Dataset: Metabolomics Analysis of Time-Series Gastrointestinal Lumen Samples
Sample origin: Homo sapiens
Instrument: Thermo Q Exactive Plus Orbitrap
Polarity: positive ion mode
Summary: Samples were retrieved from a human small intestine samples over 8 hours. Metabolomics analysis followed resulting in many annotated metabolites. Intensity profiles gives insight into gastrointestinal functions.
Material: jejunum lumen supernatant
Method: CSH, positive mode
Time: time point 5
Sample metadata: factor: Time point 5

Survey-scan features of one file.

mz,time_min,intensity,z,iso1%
183.1944,4.70,1.1e5,-,-
135.1020,4.71,6.5e5,-,-
198.1965,4.71,1.1e5,-,-
130.1617,4.71,1.1e5,-,-
131.1629,4.73,6.2e5,-,-
198.1774,4.73,2.9e5,-,-
978.7646,4.73,1.2e5,1,76
768.5567,4.73,5.1e5,1,52
214.0643,4.73,1.1e5,-,-
188.0548,4.74,2.8e5,-,-
159.0271,4.74,1.3e5,-,-
197.1683,4.74,1.2e5,-,-
512.5055,4.75,5.7e5,-,-
872.5423,4.75,3.2e5,1,45
862.5130,4.75,1.3e5,1,33
810.6132,4.76,1.7e5,-,-
196.1619,4.76,1.5e5,-,-
983.7200,4.76,1.4e5,1,90
788.6304,4.77,6.8e5,1,53
720.5412,4.77,2.2e5,1,43
472.9037,4.77,2.1e5,-,-
488.8741,4.77,1.6e5,-,-
799.5359,4.77,1.3e5,-,-
608.8793,4.77,1.2e5,-,-
698.5591,4.77,1.1e5,-,-
210.0591,4.78,1.2e5,-,-
214.0362,4.79,4.0e5,-,-
513.5091,4.79,2.6e5,-,-
214.1473,4.80,6.2e5,-,-
846.5268,4.80,4.0e5,1,53
214.0678,4.80,2.0e5,-,-
214.0303,4.81,5.1e5,-,-
738.5517,4.81,2.9e5,-,-
716.5697,4.81,2.3e5,1,39
914.5146,4.81,1.4e5,-,-
304.1799,4.81,1.4e5,-,-
141.1391,4.81,1.2e5,-,-
725.5592,4.82,3.0e5,1,43
189.1357,4.82,1.1e5,-,-
794.5121,4.82,1.1e5,-,-
196.1196,4.82,9.9e4,-,-
766.5381,4.83,1.7e5,1,50
214.0612,4.83,1.2e5,-,-
214.1506,4.83,4.5e5,-,-
577.5210,4.83,2.5e5,-,-
158.0352,4.85,1.1e5,-,-
142.9967,4.86,2.4e5,-,-
422.3282,4.86,1.4e5,-,-
888.5128,4.86,1.1e5,-,-
131.1629,4.87,6.1e5,-,-
844.5294,4.87,2.6e5,-,-
436.3287,4.87,1.6e5,-,-
180.1601,4.87,1.4e5,-,-
804.5552,4.88,7.5e5,1,54
829.0567,4.88,5.8e5,1,28
864.6270,4.88,3.5e5,-,-
886.5137,4.88,3.5e5,1,53
964.5310,4.88,2.8e5,1,49
817.5602,4.88,2.0e5,2,104
850.6095,4.88,1.7e5,-,-
140.1269,4.88,1.1e5,-,-
416.3749,4.88,1.1e5,-,-
214.1095,4.89,2.7e5,-,-
780.5557,4.89,2.2e5,-,-
1032.5190,4.89,1.5e5,-,-
383.3647,4.89,1.3e5,-,-
397.3801,4.89,1.1e5,-,-
201.6454,4.90,6.4e5,-,-
728.5234,4.90,5.8e5,1,53
201.8902,4.90,5.4e5,-,-
393.2918,4.90,5.0e5,-,-
1612.1375,4.90,4.3e5,1,80
627.5377,4.90,3.8e5,1,53
201.8962,4.90,3.3e5,-,-
184.0741,4.90,2.8e5,-,-
449.3391,4.90,2.6e5,-,-
228.1056,4.90,2.4e5,-,-
755.5593,4.90,2.3e5,-,-
806.9893,4.90,2.3e5,-,-
480.3974,4.90,2.2e5,-,-
341.3177,4.90,2.1e5,-,-
359.3283,4.90,1.7e5,-,-
298.2753,4.90,1.6e5,-,-
796.5099,4.90,1.5e5,-,-
698.5591,4.90,4.6e5,1,38
236.1685,4.90,4.2e5,-,-
904.5954,4.90,4.1e5,1,56
214.1061,4.90,3.7e5,-,-
776.5837,4.90,2.6e5,1,63
686.5511,4.90,2.3e5,1,26
214.0645,4.90,1.9e5,-,-
836.5473,4.90,1.9e5,1,71
887.5672,4.90,1.9e5,-,-
806.1557,4.90,1.9e5,-,-
200.1927,4.90,1.6e5,-,-
909.5500,4.90,1.5e5,-,-
718.5400,4.91,1.8e5,-,-
366.3745,4.91,1.4e5,-,-
297.2630,4.92,1.3e5,-,-
395.3685,4.93,4.4e5,-,-
